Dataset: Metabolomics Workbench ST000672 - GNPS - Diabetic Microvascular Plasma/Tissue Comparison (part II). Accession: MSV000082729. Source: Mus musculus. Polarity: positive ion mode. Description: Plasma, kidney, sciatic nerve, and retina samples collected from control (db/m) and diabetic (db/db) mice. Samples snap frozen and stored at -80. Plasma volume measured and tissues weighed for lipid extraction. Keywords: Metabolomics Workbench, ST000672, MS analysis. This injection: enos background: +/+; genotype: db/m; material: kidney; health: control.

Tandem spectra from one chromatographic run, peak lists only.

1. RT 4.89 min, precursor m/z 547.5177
210.1842 42
227.2109 12
530.4841 9
547.5156 100

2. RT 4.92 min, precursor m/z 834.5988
184.0728 16
492.4757 4
648.5087 3
649.5178 16
654.5267 2
775.4356 2
775.5330 2
776.5756 1
816.5867 23
834.5894 100

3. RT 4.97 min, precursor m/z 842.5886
184.0734 12
185.0757 1
603.5336 4
659.4653 1
702.4614 1
783.4521 2
784.5397 3
808.5822 2
824.5763 11
842.5850 100

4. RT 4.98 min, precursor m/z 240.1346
70.0717 4
85.0422 44
127.0886 69
139.0917 10
149.0270 10
157.9745 5
164.0749 8
198.0893 15
223.1178 13
240.1344 100

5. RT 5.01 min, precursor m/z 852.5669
184.0732 24
575.5026 100
667.5303 4
765.4486 5
794.5628 7
834.5342 5
834.5915 34
835.5331 16

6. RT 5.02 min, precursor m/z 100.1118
53.0431 7
55.0582 100
58.0690 4
83.0873 90
100.1140 100

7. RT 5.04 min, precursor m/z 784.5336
184.0742 15
313.2759 1
375.2533 1
599.5015 24
625.5147 1
643.4709 24
748.5217 1
750.5423 3
766.5370 10
784.5399 100

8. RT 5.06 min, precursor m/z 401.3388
59.0618 16
88.1158 23
88.1231 10
145.0983 6
300.1693 37
341.0884 100
341.1103 30
383.3263 52
383.3636 10

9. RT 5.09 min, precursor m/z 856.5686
184.0734 10
566.3726 11
579.5206 1
612.3853 5
778.5143 1
798.5604 12
838.5349 2
838.5720 2
853.8380 1
856.5684 100

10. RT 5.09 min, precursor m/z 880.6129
184.0720 23
601.5073 10
602.5018 5
603.5126 10
792.5626 4
804.5651 5
820.5516 4
822.5612 100
845.6118 4
863.5406 6

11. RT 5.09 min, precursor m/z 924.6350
184.0719 18
628.5280 4
824.5624 6
830.5672 7
832.5984 14
848.5671 29
848.5936 16
866.5919 100
882.6010 10

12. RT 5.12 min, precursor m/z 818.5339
184.0733 72
623.5026 80
730.5058 7
782.5693 9
784.5831 75
800.5800 100

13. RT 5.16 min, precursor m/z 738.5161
184.0724 9
549.4825 100
597.4880 20
623.5115 8
720.4998 4
721.4904 6
738.5096 98

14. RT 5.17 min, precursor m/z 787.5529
184.0726 16
313.2737 4
314.2786 4
315.2809 4
600.5021 38
601.5063 33
602.5125 100
729.5286 5

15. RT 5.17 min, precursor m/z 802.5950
184.0738 62
784.5821 100

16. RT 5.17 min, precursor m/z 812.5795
600.5085 5
623.5029 100
795.5165 23

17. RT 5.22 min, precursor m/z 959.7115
262.2516 13
518.4921 45
536.5074 10
543.3088 7
680.5416 27
698.5551 8
842.5931 64
860.6040 45
899.5681 7
959.7048 100

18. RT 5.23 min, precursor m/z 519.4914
210.1791 1
262.2537 24
263.2552 21
281.2671 3
380.3507 3
446.3957 5
489.4919 3
501.4822 2
519.4905 100

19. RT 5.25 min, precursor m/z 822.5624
184.0732 18
496.3396 4
804.5518 36
822.5596 100

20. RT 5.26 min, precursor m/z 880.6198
184.0722 14
556.5322 6
601.5187 7
602.5185 12
603.5248 22
804.5482 20
820.4804 5
822.5600 100
863.5877 5
863.6303 6

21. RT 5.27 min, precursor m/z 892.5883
184.0744 13
601.5179 3
615.5228 6
623.5045 3
790.5452 2
804.5524 33
805.5750 2
834.5873 7
875.5471 2
892.5771 100

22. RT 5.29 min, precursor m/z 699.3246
184.0737 49
262.2543 22
263.2557 21
280.2525 5
501.5147 5
518.4879 6
519.4943 37
537.5065 8
681.5490 100

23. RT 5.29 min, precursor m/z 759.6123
184.0735 29
701.5593 100

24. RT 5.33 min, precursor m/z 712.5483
184.0740 45
540.4749 27
541.4797 5
571.4737 15
597.4904 16
664.4677 42
665.4700 9
701.5597 100
702.5624 24

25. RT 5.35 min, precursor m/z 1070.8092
500.4807 1
518.4958 3
680.4352 1
701.5428 1
720.5304 10
721.0247 3
812.0544 1
863.4998 3
1052.6630 2
1070.8054 100

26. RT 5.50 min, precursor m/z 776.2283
184.0738 58
281.0475 22
355.0715 37
371.1005 48
429.0874 24
445.1179 23
503.1120 22
689.5539 32
741.1880 18
776.2327 100

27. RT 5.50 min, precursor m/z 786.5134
184.0738 5
601.5176 40
645.4867 81
786.5119 100

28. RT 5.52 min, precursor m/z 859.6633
184.0738 12
283.0189 1
623.5065 4
624.5074 2
625.5203 6
801.5515 2
801.5846 2
841.5633 2
842.5240 1
859.6602 100

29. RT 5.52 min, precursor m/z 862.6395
184.0737 16
264.2693 6
520.5081 15
585.5248 5
682.5605 9
804.5531 100
844.6113 19

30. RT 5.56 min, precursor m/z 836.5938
184.0737 30
651.5320 42
695.4995 22
778.5349 100
818.6038 14

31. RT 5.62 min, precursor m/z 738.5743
184.0739 86
311.2548 5
597.4863 100
623.5023 25
721.4830 6

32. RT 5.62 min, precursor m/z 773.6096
184.0730 39
362.2795 5
502.2836 7
577.4980 5
577.5222 5
578.5244 79
600.4958 5
715.5659 6
741.5378 5
773.6070 100

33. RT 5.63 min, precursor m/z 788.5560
184.0737 21
603.5275 2
647.5002 9
730.5351 13
788.5560 100

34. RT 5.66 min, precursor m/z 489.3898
131.0876 7
149.0985 4
165.0917 9
177.0923 16
177.1698 4
233.1680 6
383.3826 3
411.3655 8
429.3733 83
489.3945 100

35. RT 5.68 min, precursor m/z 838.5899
184.0739 4
651.5353 14
652.5388 21
653.5413 100
697.5096 4
780.5538 8

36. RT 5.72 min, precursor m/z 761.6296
184.0728 38
703.5727 100

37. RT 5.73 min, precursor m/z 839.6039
184.0736 7
627.5309 4
652.5346 32
653.5355 27
654.5432 100
781.5533 30
822.5601 9

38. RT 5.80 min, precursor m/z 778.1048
184.0727 100
185.0762 14
542.4871 10
605.5543 24
627.5420 11
669.4741 15
703.5716 39
704.5779 10
719.4565 11
725.5517 24

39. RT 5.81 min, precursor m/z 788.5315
184.0738 5
603.5345 100
647.5023 55
788.5350 97

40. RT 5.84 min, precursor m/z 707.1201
184.0729 100
185.0760 45
186.0775 38
187.0808 8

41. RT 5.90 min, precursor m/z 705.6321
125.0004 5
184.0734 100
185.0764 47
186.0779 23
687.5694 8
703.3264 4

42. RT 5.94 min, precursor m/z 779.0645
184.0740 100
185.0796 10
341.1694 5
596.4761 10
637.4951 8
637.5168 9
638.5219 18
703.2817 6
720.4764 5
733.4205 11

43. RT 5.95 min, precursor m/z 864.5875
184.0738 22
806.5694 75
864.5922 100

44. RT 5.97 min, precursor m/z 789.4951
603.5326 8
604.5360 31
647.5021 8
648.5057 100

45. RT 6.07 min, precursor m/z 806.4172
86.0978 5
124.9998 13
184.0726 100
184.8580 9
184.9658 6
185.0644 9
185.1680 7
496.3387 9
550.3286 5
803.9954 32

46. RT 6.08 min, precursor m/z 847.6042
184.0730 32
225.0946 4
339.2932 5
341.2953 5
623.4988 100
623.5303 12
630.5330 5
732.5503 52
732.5804 15

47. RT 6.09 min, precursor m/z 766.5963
184.0738 27
623.4988 8
624.5008 17
625.5079 100

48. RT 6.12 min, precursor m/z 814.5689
184.0729 16
629.5488 65
673.5157 12
806.5665 69
814.5636 100

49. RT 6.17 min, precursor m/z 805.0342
184.0738 100
185.0764 11
621.4826 23
745.4711 11
746.4827 16
759.4185 10
782.5656 20
783.5684 27
784.5794 18
805.0227 51

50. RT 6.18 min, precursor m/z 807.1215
125.0007 8
184.0736 100
185.0759 17
804.9949 7

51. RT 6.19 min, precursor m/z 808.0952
125.0005 6
184.0738 100
185.0766 28
186.0779 6

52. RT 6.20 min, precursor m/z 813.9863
184.0731 22
627.5355 8
628.5417 36
629.5482 100
673.5189 13

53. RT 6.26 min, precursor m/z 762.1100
124.9994 4
184.0738 100
185.0771 45
186.0781 35
187.0811 8
758.5726 9

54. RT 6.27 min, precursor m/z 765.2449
623.5023 29
624.5053 100

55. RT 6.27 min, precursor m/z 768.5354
184.0728 24
185.0764 5
579.5323 100
599.5026 14
625.5103 15
626.5123 11
627.5178 50
751.5477 8
759.5707 12
760.5649 10

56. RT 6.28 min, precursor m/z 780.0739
184.0736 100
185.0768 11
575.5013 5
597.4863 25
624.5099 13
625.5057 13
721.4756 35
758.5640 40
759.5718 48
760.5728 21

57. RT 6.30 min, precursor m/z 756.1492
184.0737 100
185.0769 11
600.5004 6
601.5108 6
613.5012 4
615.5130 6

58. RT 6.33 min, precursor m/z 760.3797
125.0005 5
184.0737 100
185.0766 45
186.0783 20
758.1488 9

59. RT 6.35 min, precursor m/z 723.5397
184.0732 30
185.0759 12
186.0779 10
359.2578 80
360.2614 100
364.2601 56
365.2649 43
483.2718 7
582.4946 61
705.5021 10

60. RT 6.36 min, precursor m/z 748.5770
184.0736 13
359.2571 45
361.2740 43
364.2611 43
385.2739 100
388.2617 30
390.2776 28
607.5063 69
730.5125 8
740.5210 7

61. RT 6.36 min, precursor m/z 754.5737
184.0735 18
313.2738 3
599.5024 33
613.5134 3
754.5650 100

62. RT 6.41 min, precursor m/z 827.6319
184.0723 15
313.2696 3
599.5041 60
628.5405 5
642.5532 12
740.5184 60
827.6227 100

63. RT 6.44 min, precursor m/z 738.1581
184.0731 100
185.0762 28
186.0777 16
350.2466 5
597.4882 43
721.4794 5

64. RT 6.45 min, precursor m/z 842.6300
184.0728 22
657.5750 17
659.4940 6
784.5846 100

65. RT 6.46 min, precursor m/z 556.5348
256.2649 3
264.2683 6
270.2722 2
282.2808 15
300.2901 8
318.3068 4
520.5141 10
538.5213 53
556.5327 100

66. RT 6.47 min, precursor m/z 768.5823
184.0732 10
340.2931 5
625.5179 11
626.5223 15
627.5245 100

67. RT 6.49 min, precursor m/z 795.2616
184.0736 100
185.0767 38
186.0779 24
793.0562 5

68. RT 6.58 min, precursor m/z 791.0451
184.0724 22
427.2814 4
605.5479 19
606.5505 18
649.5161 78
650.5209 100

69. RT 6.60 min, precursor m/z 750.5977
184.0732 5
364.2597 15
365.2645 15
366.2667 7
385.2747 17
386.2775 34
387.2821 34
609.5222 100

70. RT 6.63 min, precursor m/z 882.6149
341.2988 11
627.5329 100
768.5528 46
768.5963 6
795.6111 12
864.5903 6
882.6266 89

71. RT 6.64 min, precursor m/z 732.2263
184.0728 100
185.0782 6
590.5255 8
591.5234 10

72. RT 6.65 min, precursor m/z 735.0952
125.0001 6
184.0730 100
185.0753 7

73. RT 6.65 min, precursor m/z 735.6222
86.0977 4
124.9997 12
184.0725 100
184.9611 6
185.0747 42
497.3411 5
733.2264 14

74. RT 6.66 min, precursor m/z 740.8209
184.0741 4
313.2743 10
551.5010 4
599.5018 100
735.5644 7

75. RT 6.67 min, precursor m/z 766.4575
341.3050 11
625.5167 100

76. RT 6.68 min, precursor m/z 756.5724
184.0731 7
328.2930 5
573.4838 6
613.5187 9
614.5195 15
615.5252 100
697.4764 9
734.5668 11
735.5695 10

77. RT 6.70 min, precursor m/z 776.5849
385.2726 24
386.2765 43
387.2810 32
390.2766 16
391.2794 22
392.2826 11
635.5352 100

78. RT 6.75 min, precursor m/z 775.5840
184.0726 5
384.2608 5
385.2721 85
386.2766 100
390.2754 49
391.2791 43
509.2831 5
634.5267 46
757.5367 8
760.5806 6

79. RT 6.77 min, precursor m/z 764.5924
184.0739 11
185.0772 5
186.0782 4
378.2798 2
379.2820 2
385.2745 3
386.2788 5
387.2802 3
623.5062 15
764.5906 100

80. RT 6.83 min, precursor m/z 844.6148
184.0737 23
761.5892 11
786.5930 89
834.6002 11
835.6044 9
836.6021 13
837.6099 5
844.6232 100

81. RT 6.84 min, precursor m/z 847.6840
184.0724 15
760.5819 100
847.6794 14

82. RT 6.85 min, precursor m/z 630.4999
285.2422 100
293.2278 8
311.2374 10
385.2776 21
595.4745 44
613.4852 28

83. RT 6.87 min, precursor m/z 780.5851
184.0738 18
355.3246 1
526.3270 1
625.5166 1
639.5345 18
780.5833 100

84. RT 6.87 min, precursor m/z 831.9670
184.0745 62
603.5430 14
649.5191 46
744.5666 8
772.5624 6
773.5117 58
810.5978 100
811.5839 23
811.6157 70
812.6095 47

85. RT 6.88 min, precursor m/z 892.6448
184.0733 12
651.5330 4
652.5395 16
793.5587 16
832.5109 5
834.6023 100
892.6469 47

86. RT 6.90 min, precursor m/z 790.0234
125.0006 5
184.0733 100
185.0757 40
186.0775 26
282.2839 5
605.5500 12
610.5734 30
628.5865 69
649.5192 20
747.4907 7

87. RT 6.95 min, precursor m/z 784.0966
184.0728 100
185.0772 6
627.5313 4
628.5317 14
629.5364 8
782.0930 4

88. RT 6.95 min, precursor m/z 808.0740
184.0727 100
185.0761 12
625.5157 18
652.5299 7
653.5456 6
749.5087 18
786.6116 10
787.6085 11
788.6074 9

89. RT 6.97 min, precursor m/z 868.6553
184.0725 9
628.5346 11
769.5530 18
808.5011 5
810.5933 100
868.6489 23

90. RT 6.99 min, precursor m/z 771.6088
342.3086 6
343.3118 6
628.5372 27
629.5406 24
630.5425 100

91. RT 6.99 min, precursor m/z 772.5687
184.0740 2
198.0890 6
342.3084 2
343.3116 3
603.5334 11
628.5325 3
629.5417 23
630.5424 14
631.5459 51
772.5720 100

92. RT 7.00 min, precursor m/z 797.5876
184.0731 56
185.0745 6
198.0903 16
627.5283 16
628.5386 98
654.5588 16
655.5471 15
656.5615 100
786.5953 36
795.1056 8

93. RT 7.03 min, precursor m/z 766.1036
184.0738 100
185.0769 16
603.5450 9
604.5379 14
625.5221 76
627.5339 6
628.5347 13
723.4894 13
745.5555 13
746.5676 7

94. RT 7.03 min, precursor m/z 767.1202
184.0734 62
185.0760 12
186.0784 6
341.3107 10
604.5295 7
625.5187 31
625.5866 7
626.5221 76
627.5367 100
724.4971 11

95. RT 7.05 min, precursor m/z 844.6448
184.0734 13
786.5995 100
844.6468 30

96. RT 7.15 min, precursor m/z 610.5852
59.0648 16
312.2644 10
313.2621 16
337.2808 9
534.5225 10
574.5569 16
575.4923 30
592.5643 36
593.5009 23
610.5821 100

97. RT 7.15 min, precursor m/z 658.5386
269.2260 6
313.2733 10
337.2721 57
339.2903 6
361.2697 9
528.4587 8
623.4939 9
623.5167 9
641.5071 33
658.5356 100

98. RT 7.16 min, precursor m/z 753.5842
361.2744 89
362.2763 100
364.2605 14
389.3050 25
390.3078 38
392.2913 71
393.2945 65
485.2876 11
612.5403 86
735.5466 12

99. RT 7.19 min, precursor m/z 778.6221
385.2738 56
386.2776 100
387.2809 75
392.2925 39
393.2961 55
394.2989 29
510.2869 7
637.5488 84
720.5869 7
760.5530 11

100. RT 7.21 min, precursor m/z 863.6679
184.0739 100
185.0756 12
385.2732 21
392.2912 13
635.5352 7
762.6047 8
776.5584 84

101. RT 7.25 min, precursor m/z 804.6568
184.0738 25
624.5911 11
642.5999 26
663.5481 12
746.6024 100
804.6516 57

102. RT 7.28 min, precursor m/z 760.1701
184.0735 100
185.0763 8

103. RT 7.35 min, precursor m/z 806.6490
139.0164 6
184.0738 100
198.0895 95
665.5645 6
804.0200 6

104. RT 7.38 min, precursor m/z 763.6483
125.0007 6
184.0737 100
185.0764 35
761.1636 10

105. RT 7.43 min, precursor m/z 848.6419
184.0727 20
198.0891 51
707.5890 4
789.6161 14
790.6206 100

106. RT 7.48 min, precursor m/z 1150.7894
262.2549 4
628.6050 17
646.6115 63
664.6273 6
808.6655 9
970.7135 13
970.7456 4
988.7233 4
1132.7704 74
1150.7782 100

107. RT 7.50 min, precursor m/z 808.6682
184.0735 71
185.0761 15
186.0779 9
198.0895 12
262.2531 21
610.5902 14
628.5994 48
667.5639 17
749.5636 16
790.6542 100

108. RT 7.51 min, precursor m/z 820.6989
184.0736 69
639.6085 4
640.6099 15
657.6221 8
658.6217 30
679.5640 32
762.5986 100

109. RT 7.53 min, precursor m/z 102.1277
58.0702 2
60.0482 47
60.0845 31
102.1300 100

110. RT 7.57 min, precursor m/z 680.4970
439.2040 5
495.2654 25
551.3276 26
607.3886 38
663.4516 100

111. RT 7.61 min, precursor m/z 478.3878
88.1139 100
478.3875 62

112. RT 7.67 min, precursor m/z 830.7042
184.0742 100
185.0753 11
385.2730 16
446.3382 10
650.6382 19
667.6475 6
668.6484 47
771.4880 10
772.6198 39
812.6700 8

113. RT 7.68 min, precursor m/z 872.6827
184.0737 11
814.6330 100
872.6776 26

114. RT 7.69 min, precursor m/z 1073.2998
355.0697 8
371.1068 5
429.0884 10
630.6030 4
954.7246 5
956.7271 9
974.7248 10
1012.6873 4
1038.2610 10
1073.3051 100

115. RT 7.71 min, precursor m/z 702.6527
59.0620 10
59.0681 9
184.0708 42
185.0796 16
339.2877 36
364.2633 32
561.5107 16
561.5261 11
561.5479 25
702.6462 100

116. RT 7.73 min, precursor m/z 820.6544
184.0737 100
185.0769 10
198.0896 4
762.5952 40

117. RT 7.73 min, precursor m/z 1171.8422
650.6431 30
668.6549 100
830.7006 8
830.7149 5
992.7531 8
992.7861 10
1136.7927 5
1154.8033 95
1154.8639 16

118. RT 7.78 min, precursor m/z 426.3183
86.1017 3
118.9174 3
118.9319 2
162.9475 22
180.9538 3
222.0132 4
222.0250 3
264.2665 21
417.3096 26
426.3187 100
